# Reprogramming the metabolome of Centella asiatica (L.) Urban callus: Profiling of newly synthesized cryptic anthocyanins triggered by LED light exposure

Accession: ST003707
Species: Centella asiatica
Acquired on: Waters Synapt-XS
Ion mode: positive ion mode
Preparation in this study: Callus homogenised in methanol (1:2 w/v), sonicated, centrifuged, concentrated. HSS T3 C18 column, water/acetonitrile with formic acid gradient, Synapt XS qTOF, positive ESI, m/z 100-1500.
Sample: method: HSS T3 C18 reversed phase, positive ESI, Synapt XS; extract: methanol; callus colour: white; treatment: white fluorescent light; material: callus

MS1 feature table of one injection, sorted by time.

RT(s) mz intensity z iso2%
358 345.169 3.4e2 - -
358 288.081 2.7e2 - -
358 376.189 2.4e2 - -
359 331.122 7.4e2 - -
359 311.098 2.5e2 - -
359 331.125 7.5e2 - -
359 187.142 2.3e2 - -
359 225.139 2.6e2 - -
360 365.156 2.7e2 1 -
360 191.008 3.3e2 - -
360 247.184 6.6e2 - -
360 401.136 4.7e2 1 -
360 325.177 2.7e2 - -
361 369.108 5.0e2 - -
361 423.125 3.5e2 - -
361 365.150 2.7e2 - -
361 280.115 2.6e2 - -
361 361.163 2.6e2 - -
361 344.208 2.4e2 - -
362 401.131 4.4e2 - -
362 346.222 3.1e2 - -
362 238.174 6.3e2 1 -
362 585.331 2.6e2 1 -
362 396.181 6.6e2 - -
363 305.089 2.5e2 - -
364 434.167 3.1e2 - -
364 467.153 3.0e2 - -
364 369.142 5.2e2 - -
364 387.205 7.1e2 - -
365 369.149 3.9e2 - -
365 224.142 2.8e2 - -
365 638.202 3.5e2 - -
366 181.064 2.3e2 - -
366 257.110 3.8e2 - -
366 389.217 3.1e2 - -
366 441.264 5.7e2 - -
366 163.051 6.3e2 - -
366 227.102 4.1e2 - -
367 391.234 3.1e2 - -
367 287.072 2.4e2 - -
367 378.241 4.6e2 1 -
367 441.137 4.0e2 - -
367 241.173 4.1e2 - -
367 441.147 3.8e2 - -
368 247.184 2.7e2 - -
368 468.157 2.6e2 - -
368 303.139 2.5e2 - -
369 229.170 4.5e2 - -
369 428.206 3.2e2 - -
369 467.153 8.4e2 - -
369 305.090 6.9e2 1 -
369 289.070 3.4e2 - -
369 400.243 2.6e2 - -
369 433.164 7.6e2 - -
370 225.140 3.6e2 - -
370 442.268 2.6e2 - -
370 193.101 5.2e2 - -
370 225.144 3.0e2 - -
370 1069.281 2.9e2 1 24
370 434.165 2.6e2 - -
371 274.197 6.4e2 - -
371 418.170 3.3e2 - -
371 390.206 3.3e2 - -
371 334.166 3.7e2 - -
371 287.074 2.9e2 - -
372 280.119 2.5e2 - -
372 510.219 7.2e2 1 -
372 641.182 5.8e2 - -
372 642.176 2.3e2 - -
372 510.212 4.9e2 - -
372 261.148 2.4e2 - -
372 642.197 3.3e2 - -
372 1069.269 2.7e2 - -
373 377.138 2.6e2 - -
373 411.123 2.6e2 - -
373 181.062 3.2e2 - -
373 1069.312 3.1e2 - -
373 326.233 2.8e2 - -
374 344.207 3.5e2 - -
375 516.252 8.5e2 - -
375 245.204 6.1e2 - -
375 312.215 8.4e2 1 -
375 361.167 2.8e2 1 -
375 405.146 2.6e2 - -
376 349.174 7.9e2 1 -
376 231.068 3.8e2 - -
376 349.177 7.8e2 - -
376 1069.319 2.6e2 - -
377 697.196 2.3e2 - -
377 384.215 6.5e2 1 -
377 642.209 6.1e2 - -
377 300.180 4.0e2 - -
377 247.185 2.7e2 - -
377 300.174 3.4e2 - -
377 442.273 2.9e2 - -
378 442.266 2.8e2 - -
378 697.220 4.6e2 - -
378 225.142 2.5e2 - -
378 354.311 2.4e2 - -
379 346.134 4.9e2 - -
379 277.139 8.4e2 1 -
379 268.186 6.6e2 - -
379 263.158 4.9e2 - -
379 190.106 2.7e2 - -
380 330.144 2.7e2 - -
380 627.200 4.7e2 - -
380 1069.316 4.1e2 - -
380 467.259 3.7e2 1 -
380 697.221 2.9e2 - -
380 1069.293 5.2e2 1 26
381 1070.271 2.8e2 1 -
381 507.206 8.8e2 1 -
381 354.315 2.5e2 - -
381 465.099 2.7e2 1 -
382 748.239 4.5e2 1 -
382 375.127 3.3e2 - -
382 195.044 6.0e2 - -
382 248.134 3.0e2 - -
382 280.114 2.8e2 - -
382 443.115 5.3e2 1 -
382 357.108 2.8e2 - -
382 375.118 2.6e2 - -
382 194.130 2.5e2 - -
382 171.163 3.0e2 - -
382 503.250 2.6e2 - -
383 423.123 8.0e2 1 -
383 535.152 5.9e2 - -
383 300.174 3.5e2 - -
383 441.137 5.8e2 1 -
383 1069.318 2.4e2 - -
383 224.145 4.2e2 - -
384 291.156 6.9e2 - -
384 428.206 3.5e2 1 -
384 398.137 3.5e2 - -
384 191.008 2.8e2 - -
384 328.211 2.6e2 - -
385 428.247 4.8e2 - -
385 479.294 3.2e2 - -
385 231.187 2.5e2 - -
385 405.166 3.2e2 1 -
385 195.128 3.8e2 - -
385 280.118 3.5e2 - -
385 387.158 2.8e2 - -
385 499.180 2.6e2 - -
385 428.240 3.4e2 - -
385 354.312 2.7e2 - -
386 158.973 3.5e2 - -
386 163.088 4.4e2 - -
386 328.207 3.1e2 - -
386 183.106 2.8e2 - -
387 284.116 7.3e2 - -
387 387.120 2.5e2 - -
387 465.143 2.3e2 - -
387 400.211 3.8e2 - -
387 272.134 8.2e2 - -
388 263.158 4.4e2 - -
388 191.010 2.8e2 - -
389 245.117 3.0e2 - -
389 429.212 3.2e2 - -
390 171.162 3.4e2 - -
390 271.081 2.4e2 - -
390 221.097 2.4e2 - -
391 245.112 3.1e2 - -
391 465.214 2.8e2 - -
391 281.171 2.7e2 - -
391 197.097 2.3e2 - -
391 305.173 8.8e2 1 -
391 443.237 7.8e2 - -
391 179.082 3.2e2 - -
392 405.206 3.2e2 - -
392 517.248 2.5e2 - -
392 367.186 3.2e2 - -
392 445.199 4.8e2 1 13
392 638.213 3.4e2 - -
392 638.199 4.0e2 - -
393 367.178 2.9e2 - -
393 247.190 2.4e2 - -
393 441.267 5.5e2 - -
393 598.257 2.8e2 1 -
393 247.184 2.5e2 - -
393 525.258 8.5e2 - -
394 555.168 4.4e2 - -
394 638.189 2.9e2 - -
394 439.207 2.9e2 - -
394 187.144 2.5e2 - -
394 439.203 3.4e2 1 -
394 289.098 2.5e2 - -
394 224.145 3.7e2 - -
394 575.147 3.4e2 - -
395 305.089 8.0e2 1 -
395 287.077 4.8e2 - -
395 199.103 2.6e2 - -
395 451.160 2.5e2 - -
395 783.232 2.5e2 - -
395 199.045 2.4e2 - -
396 324.215 4.7e2 - -
396 191.009 2.5e2 - -
396 337.116 5.3e2 - -
396 451.152 3.1e2 - -
396 447.175 6.2e2 - -
